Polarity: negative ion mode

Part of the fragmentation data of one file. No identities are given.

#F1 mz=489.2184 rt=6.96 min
152.9923 999
431.2204 222
431.2029 178
489.2211 134
136.9553 87
59.0087 44
262.8736 44
96.9641 36
410.4560 36

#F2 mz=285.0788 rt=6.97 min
59.0119 999
61.9854 699
59.0087 171
79.9549 171
83.0465 171
183.0000 171
162.9507 150
223.0321 150
264.9363 150

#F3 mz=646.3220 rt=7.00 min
437.2661 999
165.0023 317
152.9922 128
152.9853 86
603.3133 86
575.3052 42
603.2995 42
132.0109 37
404.0287 37
486.8744 37
528.8443 37

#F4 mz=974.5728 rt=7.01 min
974.5790 999
944.5616 53
944.5917 31
956.5695 31
146.9619 21
971.5024 21
590.8972 10
850.7784 10
912.6259 10
944.5012 10
971.4542 10
119.9443 9
435.2714 9
635.4213 9
771.9491 9
892.6714 9

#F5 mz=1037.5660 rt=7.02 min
1037.5564 999
974.5639 344
974.6208 247
146.9633 116
977.5884 116
957.7482 38

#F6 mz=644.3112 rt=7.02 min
435.2388 999
644.3145 402
165.0007 254
152.9959 136
558.2881 81
601.2963 40

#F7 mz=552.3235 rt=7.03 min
552.3265 999
152.9940 514
465.2910 308
268.0511 207
253.2077 101
253.2211 101
522.2605 101
146.9669 89
412.8783 89
452.7506 89
524.1250 89

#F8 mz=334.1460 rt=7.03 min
61.9853 999
89.0226 999
101.0204 428

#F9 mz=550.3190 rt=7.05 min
152.9941 999
463.2751 559
550.3110 559
268.0559 339
478.2976 220
61.9854 110
243.0468 110
478.2700 110
196.0276 92
286.0635 92
428.0595 92
456.0139 92
514.7598 92

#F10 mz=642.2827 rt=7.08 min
433.2307 999
152.9908 411
165.0009 103
78.9570 63
556.2717 63
226.0556 41
572.2685 41
599.2654 41
146.9637 20
164.9936 20
599.2620 20

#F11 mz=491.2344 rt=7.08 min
152.9926 999
433.2249 198
136.9604 147
491.2379 147
279.2330 99
59.0109 48
412.7195 42
474.9716 42

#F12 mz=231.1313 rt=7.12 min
59.0109 999
59.0163 999
125.0262 999
161.0153 999
171.0182 999
72.9880 489
143.0828 489
115.0190 428
135.0363 428
198.0484 428
